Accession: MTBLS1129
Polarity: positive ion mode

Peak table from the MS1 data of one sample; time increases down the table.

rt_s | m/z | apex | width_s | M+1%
489 | 682.570 | 3.9e3 | 3 | 41
489 | 711.408 | 3.9e3 | 4 | 45
489 | 283.261 | 3.9e3 | 5 | -
489 | 803.524 | 3.8e3 | 3 | -
489 | 822.531 | 3.7e3 | 8 | -
489 | 561.409 | 3.5e3 | 4 | 35
489 | 597.341 | 3.0e3 | 12 | 39
489 | 542.487 | 2.9e3 | 4 | -
489 | 860.616 | 2.9e3 | 5 | 50
489 | 740.550 | 2.0e4 | 3 | -
489 | 876.569 | 2.0e4 | 6 | 38
489 | 666.481 | 1.9e4 | 4 | 28
489 | 413.266 | 1.9e4 | 11 | 22
489 | 770.505 | 1.9e4 | 8 | 36
489 | 796.520 | 1.8e4 | 13 | 32
489 | 741.537 | 1.8e4 | 4 | -
489 | 700.489 | 1.6e4 | 3 | -
489 | 184.072 | 1.5e4 | 52 | -
489 | 802.536 | 1.4e4 | 3 | -
489 | 792.585 | 1.4e4 | 3 | -
489 | 790.552 | 1.3e4 | 5 | -
489 | 723.817 | 1.3e4 | 2 | -
489 | 818.601 | 1.2e4 | 3 | 29
489 | 749.523 | 1.1e4 | 8 | 46
489 | 764.546 | 8.6e3 | 4 | -
489 | 791.541 | 8.3e3 | 4 | -
489 | 729.589 | 7.0e3 | 45 | -
489 | 774.542 | 6.6e3 | 17 | 29
489 | 327.224 | 6.1e3 | 4 | 22
489 | 858.593 | 5.9e3 | 3 | 38
489 | 820.521 | 5.6e3 | 8 | -
489 | 722.489 | 5.2e3 | 4 | -
489 | 616.470 | 5.1e3 | 3 | 30
489 | 866.531 | 5.0e3 | 23 | -
489 | 781.056 | 5.0e3 | 2 | -
489 | 457.399 | 4.9e3 | 3 | 30
489 | 872.538 | 4.6e3 | 7 | 27
489 | 577.520 | 4.4e3 | 11 | 37
489 | 337.104 | 4.2e3 | 28 | -
489 | 738.505 | 4.0e3 | 8 | -
489 | 745.481 | 3.7e3 | 4 | -
489 | 711.538 | 3.2e3 | 3 | -
489 | 874.553 | 3.2e3 | 4 | -
489 | 846.524 | 3.1e3 | 7 | -
489 | 726.040 | 2.9e3 | 2 | -
489 | 747.489 | 2.8e3 | 3 | -
490 | 301.075 | 9.4e3 | 11 | 19
490 | 750.523 | 5.4e3 | 3 | -
490 | 722.499 | 4.4e3 | 6 | -
490 | 463.203 | 3.0e3 | 6 | -
490 | 896.539 | 2.9e3 | 7 | 43
490 | 359.241 | 5.9e3 | 11 | -
490 | 670.423 | 4.2e3 | 11 | -
490 | 748.526 | 1.4e4 | 24 | -
490 | 582.369 | 9.1e3 | 11 | 20
491 | 147.930 | 3.7e3 | 19 | -
491 | 580.578 | 1.7e4 | 3 | 33
491 | 602.557 | 6.8e3 | 4 | -
492 | 217.107 | 5.7e3 | 2 | -
492 | 612.436 | 5.6e3 | 3 | 34
492 | 158.153 | 3.4e3 | 84 | -
492 | 236.073 | 5.0e3 | 14 | 21
492 | 365.299 | 2.8e3 | 2 | -
493 | 293.282 | 4.8e3 | 3 | -
493 | 792.566 | 2.9e3 | 4 | -
493 | 681.576 | 5.3e3 | 3 | 52
494 | 365.199 | 7.3e3 | 3 | 18
494 | 651.567 | 5.9e3 | 3 | 42
494 | 451.317 | 1.4e4 | 3 | 23
495 | 383.205 | 9.3e3 | 22 | -
495 | 421.232 | 3.9e3 | 17 | -
495 | 280.098 | 3.6e3 | 5 | -
495 | 357.137 | 7.8e3 | 77 | 24
495 | 354.284 | 6.6e3 | 43 | -
495 | 236.070 | 4.7e3 | 3 | -
496 | 197.172 | 2.1e4 | 98 | -
496 | 731.544 | 4.3e3 | 5 | -
496 | 341.304 | 2.9e3 | 3 | -
496 | 762.591 | 2.0e4 | 42 | -
496 | 719.630 | 1.0e4 | 3 | 42
496 | 744.593 | 3.5e3 | 6 | -
497 | 236.073 | 5.2e3 | 24 | -
497 | 512.502 | 2.1e4 | 4 | 30
497 | 217.107 | 7.0e3 | 5 | -
497 | 194.153 | 1.6e4 | 131 | -
497 | 560.412 | 3.0e3 | 19 | -
498 | 399.249 | 3.9e3 | 17 | -
498 | 319.298 | 4.4e3 | 3 | 21
498 | 280.095 | 4.1e3 | 15 | -
499 | 494.567 | 8.7e3 | 3 | 36
499 | 568.428 | 5.9e3 | 3 | 42
499 | 560.418 | 3.3e3 | 4 | -
499 | 516.389 | 4.2e3 | 31 | -
499 | 230.141 | 2.8e3 | 12 | -
500 | 590.599 | 1.3e4 | 4 | 36
500 | 280.098 | 3.7e3 | 4 | -
500 | 229.142 | 8.0e3 | 2 | -
500 | 428.335 | 7.2e3 | 25 | 27
501 | 865.527 | 3.2e3 | 13 | -
501 | 640.587 | 1.2e4 | 3 | 40
501 | 768.579 | 5.6e3 | 4 | -
502 | 384.310 | 2.8e3 | 19 | -
503 | 341.304 | 8.3e3 | 3 | 20
503 | 610.576 | 5.2e3 | 4 | 38
503 | 312.090 | 3.9e3 | 4 | -
503 | 425.215 | 6.6e3 | 63 | 24
503 | 633.152 | 7.6e3 | 3 | 53
503 | 355.068 | 3.5e3 | 3 | 32
504 | 371.099 | 3.6e3 | 3 | 37
505 | 724.523 | 3.1e3 | 7 | -
505 | 436.316 | 3.7e3 | 3 | 23
505 | 744.577 | 3.3e3 | 3 | -
506 | 820.616 | 4.1e3 | 4 | 44
506 | 299.141 | 3.8e3 | 3 | -
507 | 406.265 | 5.3e3 | 26 | -
507 | 776.587 | 8.8e3 | 3 | -
507 | 230.141 | 3.0e3 | 9 | -
508 | 737.516 | 5.9e3 | 4 | -
509 | 608.609 | 4.4e3 | 5 | 43
509 | 567.379 | 1.5e4 | 3 | 25
509 | 415.334 | 3.5e3 | 3 | 31
509 | 693.490 | 1.0e4 | 4 | 39
510 | 593.392 | 9.9e3 | 4 | 31
510 | 593.398 | 1.0e4 | 4 | 30
510 | 247.167 | 5.3e3 | 34 | -
510 | 441.350 | 3.0e3 | 4 | -
510 | 209.203 | 1.6e4 | 2 | -
510 | 332.333 | 1.1e4 | 1 | -
510 | 280.099 | 7.0e3 | 4 | -
510 | 312.324 | 5.0e3 | 2 | -
510 | 316.933 | 3.9e3 | 2 | -
510 | 132.055 | 3.1e3 | 2 | -
510 | 382.319 | 2.8e3 | 25 | -
511 | 649.464 | 2.0e4 | 4 | 35
511 | 359.241 | 5.7e3 | 48 | -
511 | 515.358 | 3.0e3 | 83 | -
511 | 427.303 | 7.2e3 | 66 | -
511 | 149.081 | 5.1e3 | 26 | -
511 | 584.489 | 8.9e3 | 4 | 35
511 | 628.515 | 5.1e3 | 4 | 39
511 | 471.333 | 4.7e3 | 40 | -
512 | 522.596 | 1.2e4 | 4 | 35
512 | 229.139 | 8.5e3 | 14 | -
512 | 473.361 | 1.2e4 | 4 | 22
512 | 512.428 | 9.4e3 | 3 | 27
512 | 540.462 | 8.5e3 | 4 | 35
512 | 518.387 | 7.1e3 | 4 | 20
512 | 383.278 | 4.6e3 | 3 | -
512 | 474.360 | 2.9e3 | 4 | -
513 | 685.436 | 1.6e4 | 10 | -
513 | 607.391 | 4.6e3 | 10 | -
513 | 271.154 | 3.2e3 | 2 | -
513 | 280.095 | 3.5e3 | 8 | -
514 | 790.563 | 2.8e3 | 14 | -
514 | 217.104 | 8.2e3 | 17 | -
515 | 229.142 | 8.3e3 | 5 | -
516 | 149.022 | 1.3e4 | 4 | -
516 | 429.241 | 8.7e3 | 3 | 27
516 | 121.027 | 4.0e3 | 5 | -
516 | 167.032 | 3.9e3 | 4 | -
516 | 230.141 | 2.9e3 | 4 | -
516 | 166.106 | 6.7e3 | 23 | -
516 | 638.604 | 4.1e3 | 4 | 47
517 | 217.104 | 7.8e3 | 6 | -
517 | 354.280 | 4.3e3 | 4 | -
517 | 229.139 | 7.8e3 | 4 | -
519 | 383.204 | 4.1e3 | 34 | -
519 | 401.342 | 3.2e3 | 4 | 38
520 | 248.055 | 4.5e3 | 140 | -
520 | 768.585 | 6.6e3 | 3 | 34
520 | 220.023 | 5.8e3 | 123 | -
520 | 782.851 | 3.9e3 | 2 | -
520 | 856.581 | 3.5e3 | 3 | 39
520 | 740.525 | 3.4e3 | 4 | 40
520 | 766.540 | 6.9e3 | 4 | 43
520 | 459.302 | 1.0e4 | 3 | 30
520 | 481.283 | 4.5e3 | 3 | 31
521 | 403.239 | 4.2e3 | 3 | 32
521 | 744.555 | 3.5e3 | 14 | -
521 | 504.361 | 3.6e3 | 4 | 35
522 | 270.275 | 3.0e3 | 3 | -
522 | 136.021 | 4.4e3 | 170 | -
526 | 303.303 | 6.2e3 | 3 | 32
526 | 282.277 | 3.1e3 | 4 | -
526 | 270.279 | 2.9e3 | 3 | -
527 | 550.628 | 7.2e3 | 4 | 38
527 | 236.070 | 3.5e3 | 12 | -
527 | 217.104 | 7.5e3 | 5 | -
528 | 280.095 | 3.0e3 | 10 | -
531 | 312.324 | 1.5e4 | 4 | 20
532 | 441.297 | 9.6e3 | 6 | 25
533 | 419.315 | 5.5e3 | 6 | 28
535 | 766.573 | 3.7e3 | 11 | 46
536 | 220.026 | 5.4e3 | 3 | -
536 | 236.073 | 3.0e3 | 3 | -
540 | 209.203 | 1.4e4 | 3 | -
540 | 284.297 | 1.4e4 | 2 | -
540 | 312.328 | 9.4e3 | 2 | -
540 | 280.099 | 7.4e3 | 2 | -
540 | 310.309 | 5.1e3 | 1 | -
540 | 264.271 | 4.3e3 | 1 | -
541 | 784.581 | 2.1e4 | 16 | 35
541 | 359.237 | 4.4e3 | 6 | -
541 | 354.283 | 3.5e3 | 20 | -
541 | 732.554 | 1.4e4 | 18 | -
541 | 806.564 | 9.8e3 | 17 | 44
541 | 754.534 | 6.8e3 | 18 | -
541 | 236.073 | 3.6e3 | 4 | -
541 | 226.157 | 3.0e3 | 19 | -
541 | 406.269 | 2.9e3 | 4 | -
542 | 147.930 | 4.8e3 | 61 | -
542 | 149.931 | 5.6e3 | 98 | -
542 | 166.102 | 5.3e3 | 2 | -
543 | 236.070 | 3.0e3 | 3 | -
550 | 236.073 | 3.4e3 | 6 | -
550 | 361.236 | 3.0e3 | 3 | -
552 | 780.550 | 1.9e4 | 33 | 41
553 | 270.279 | 3.7e3 | 8 | -
554 | 270.275 | 3.7e3 | 4 | -
555 | 236.070 | 3.2e3 | 7 | -
557 | 166.102 | 5.0e3 | 2 | -
558 | 270.279 | 3.0e3 | 6 | -
559 | 366.372 | 3.8e3 | 4 | 29
560 | 236.073 | 3.6e3 | 10 | -
566 | 166.103 | 5.2e3 | 6 | -
567 | 147.931 | 2.8e3 | 11 | -
568 | 429.372 | 9.7e3 | 3 | 26
568 | 430.374 | 3.0e3 | 3 | -
569 | 220.026 | 4.9e3 | 3 | -
570 | 209.203 | 1.7e4 | 2 | -
570 | 312.329 | 7.0e3 | 2 | -
570 | 280.099 | 6.8e3 | 1 | -
570 | 393.213 | 6.6e3 | 3 | -
570 | 310.312 | 5.8e3 | 2 | -
570 | 167.995 | 4.8e3 | 1 | -
570 | 346.256 | 3.8e3 | 2 | -
570 | 316.931 | 3.2e3 | 2 | -
571 | 236.070 | 4.1e3 | 4 | -
572 | 229.139 | 7.6e3 | 51 | -
572 | 809.585 | 3.3e3 | 67 | -
574 | 569.364 | 2.9e3 | 3 | 41
575 | 229.139 | 7.8e3 | 6 | -
577 | 236.073 | 3.7e3 | 9 | -
586 | 236.070 | 3.5e3 | 3 | 15
586 | 429.371 | 1.2e4 | 6 | 32
588 | 220.026 | 5.3e3 | 13 | -
589 | 783.562 | 4.0e3 | 4 | -
590 | 229.139 | 8.4e3 | 10 | -
594 | 416.363 | 1.6e4 | 5 | 24
594 | 415.357 | 1.0e4 | 4 | -
594 | 220.026 | 5.2e3 | 3 | -
594 | 236.073 | 4.2e3 | 9 | -
595 | 431.352 | 7.4e3 | 3 | 30
595 | 453.332 | 7.4e3 | 4 | 29
596 | 738.548 | 4.8e3 | 5 | -
597 | 137.107 | 3.7e3 | 137 | -
598 | 783.564 | 3.7e3 | 4 | -
598 | 220.026 | 5.0e3 | 3 | -
599 | 359.242 | 4.2e3 | 55 | -
600 | 209.202 | 1.7e4 | 2 | -
600 | 338.345 | 8.1e3 | 3 | -
600 | 141.001 | 8.0e3 | 1 | -
600 | 312.329 | 7.9e3 | 2 | -
600 | 280.096 | 6.5e3 | 2 | -
600 | 167.992 | 4.8e3 | 2 | -
601 | 532.384 | 8.9e3 | 42 | -
601 | 229.139 | 1.0e4 | 10 | -
601 | 359.238 | 6.0e3 | 3 | 16
601 | 406.263 | 3.4e3 | 78 | -
601 | 190.107 | 3.0e3 | 52 | -
601 | 428.336 | 2.8e3 | 30 | -
602 | 217.104 | 1.1e4 | 86 | -
602 | 125.084 | 2.0e4 | 139 | -
602 | 229.142 | 9.0e3 | 7 | -
602 | 359.241 | 5.2e3 | 25 | -
602 | 230.141 | 2.8e3 | 10 | -
604 | 110.071 | 5.6e3 | 144 | -
605 | 123.091 | 1.2e4 | 139 | -
605 | 664.462 | 3.2e3 | 48 | -
607 | 220.023 | 5.4e3 | 3 | -
607 | 722.554 | 5.0e3 | 5 | 38
607 | 533.387 | 2.8e3 | 43 | -
610 | 518.492 | 1.4e4 | 4 | 34
611 | 492.476 | 5.6e3 | 4 | 38
612 | 229.139 | 8.4e3 | 22 | -
614 | 445.366 | 1.5e4 | 4 | 29
614 | 429.582 | 1.4e4 | 3 | -
614 | 162.102 | 3.7e3 | 146 | -
624 | 245.099 | 2.9e3 | 25 | -
625 | 217.104 | 1.1e4 | 19 | -
626 | 236.073 | 5.9e3 | 9 | 14
626 | 189.113 | 3.7e3 | 162 | -
628 | 236.070 | 5.2e3 | 3 | -
628 | 220.023 | 5.4e3 | 4 | 14
629 | 167.153 | 3.7e3 | 2 | -
629 | 164.118 | 3.5e3 | 78 | -
630 | 138.102 | 8.8e3 | 110 | -
630 | 230.141 | 3.0e3 | 3 | -
630 | 216.919 | 2.0e4 | 2 | -
630 | 312.330 | 8.1e3 | 2 | -
630 | 141.000 | 7.8e3 | 2 | -
630 | 310.313 | 7.4e3 | 1 | -
630 | 393.214 | 6.6e3 | 2 | -
630 | 167.995 | 5.8e3 | 1 | -
630 | 280.096 | 5.0e3 | 6 | -
630 | 382.315 | 3.4e3 | 2 | -
630 | 122.097 | 2.9e3 | 12 | -
631 | 111.091 | 1.3e4 | 79 | -
631 | 150.102 | 7.2e3 | 13 | -
631 | 109.076 | 5.4e3 | 143 | -
631 | 149.081 | 5.1e3 | 115 | -
631 | 274.273 | 4.0e3 | 3 | 19
631 | 166.106 | 9.3e3 | 16 | -
631 | 100.112 | 3.8e3 | 69 | -
631 | 97.076 | 5.1e3 | 112 | -
634 | 437.193 | 1.0e4 | 5 | 27
635 | 217.107 | 8.5e3 | 2 | -
635 | 663.494 | 6.5e3 | 5 | -
635 | 301.075 | 4.8e3 | 4 | -
635 | 149.931 | 3.6e3 | 2 | -
635 | 361.232 | 1.4e4 | 3 | -
635 | 534.485 | 1.1e4 | 2 | -
635 | 881.755 | 1.0e4 | 3 | 57
635 | 359.240 | 9.5e3 | 3 | -
635 | 121.966 | 8.7e3 | 1 | -
635 | 406.328 | 8.0e3 | 4 | 24
635 | 642.581 | 7.8e3 | 3 | -
635 | 326.876 | 6.9e3 | 3 | -
635 | 907.773 | 5.5e3 | 3 | 59
635 | 254.141 | 4.8e3 | 2 | -
635 | 441.298 | 4.5e3 | 2 | -
635 | 425.215 | 4.0e3 | 2 | -
635 | 338.341 | 3.5e3 | 15 | -
635 | 588.533 | 3.4e3 | 2 | -
635 | 447.904 | 3.4e3 | 2 | -
635 | 605.437 | 2.9e3 | 2 | 35
635 | 165.112 | 1.5e4 | 2 | -
635 | 106.059 | 1.3e4 | 1 | -
635 | 713.443 | 1.0e4 | 3 | 35
635 | 148.087 | 7.4e3 | 4 | -
635 | 229.142 | 5.7e3 | 2 | -
635 | 189.114 | 5.6e3 | 14 | -
635 | 123.963 | 4.1e3 | 2 | -
635 | 177.113 | 3.1e3 | 16 | -
635 | 204.125 | 2.9e3 | 3 | -
636 | 305.156 | 2.0e4 | 2 | -
636 | 860.603 | 2.0e4 | 1 | -
636 | 880.578 | 1.3e4 | 2 | -
636 | 576.410 | 9.3e3 | 2 | -
636 | 897.542 | 7.8e3 | 2 | -
636 | 620.436 | 7.4e3 | 2 | -
636 | 213.116 | 4.2e3 | 2 | -
636 | 723.495 | 1.8e4 | 2 | -
636 | 818.597 | 1.8e4 | 2 | -
636 | 856.577 | 1.5e4 | 2 | 30
636 | 721.475 | 1.1e4 | 2 | -
636 | 306.892 | 6.2e3 | 5 | -
636 | 922.558 | 5.4e3 | 1 | -
636 | 861.623 | 4.7e3 | 1 | -
636 | 474.833 | 2.1e4 | 1 | -
636 | 728.521 | 2.0e4 | 2 | -
636 | 764.547 | 2.0e4 | 2 | -
636 | 198.940 | 2.0e4 | 1 | -
636 | 791.554 | 1.9e4 | 2 | 58
636 | 492.811 | 1.4e4 | 1 | -
636 | 842.520 | 1.3e4 | 1 | -
636 | 309.088 | 1.2e4 | 1 | -
636 | 257.939 | 1.2e4 | 2 | -
636 | 328.898 | 9.1e3 | 1 | -
636 | 453.784 | 7.6e3 | 1 | -
636 | 784.867 | 6.9e3 | 1 | -
636 | 775.036 | 5.9e3 | 1 | -
636 | 544.338 | 5.3e3 | 2 | -
636 | 707.539 | 2.0e4 | 2 | -
636 | 773.615 | 1.9e4 | 2 | -
636 | 426.318 | 1.9e4 | 2 | 44
636 | 763.608 | 1.9e4 | 2 | -
636 | 717.588 | 1.9e4 | 1 | -
636 | 748.525 | 1.9e4 | 2 | -
636 | 464.747 | 1.8e4 | 2 | 55
636 | 321.210 | 1.8e4 | 2 | -
636 | 386.762 | 1.8e4 | 2 | 48
636 | 776.554 | 1.7e4 | 2 | 37
636 | 362.259 | 1.7e4 | 2 | -
636 | 364.258 | 1.6e4 | 2 | -
636 | 736.586 | 1.6e4 | 2 | -
636 | 385.278 | 1.6e4 | 2 | -
636 | 751.052 | 1.5e4 | 1 | -
636 | 394.748 | 1.4e4 | 2 | 38
636 | 767.548 | 1.4e4 | 1 | -
636 | 463.742 | 1.4e4 | 2 | -
636 | 779.554 | 1.4e4 | 1 | -
636 | 838.625 | 1.4e4 | 2 | -
636 | 361.271 | 1.3e4 | 2 | -
636 | 422.761 | 1.3e4 | 2 | -
636 | 764.056 | 1.3e4 | 1 | -
636 | 702.541 | 1.2e4 | 2 | -
636 | 797.625 | 1.2e4 | 2 | -
636 | 477.755 | 1.2e4 | 2 | -
636 | 392.278 | 1.2e4 | 2 | -
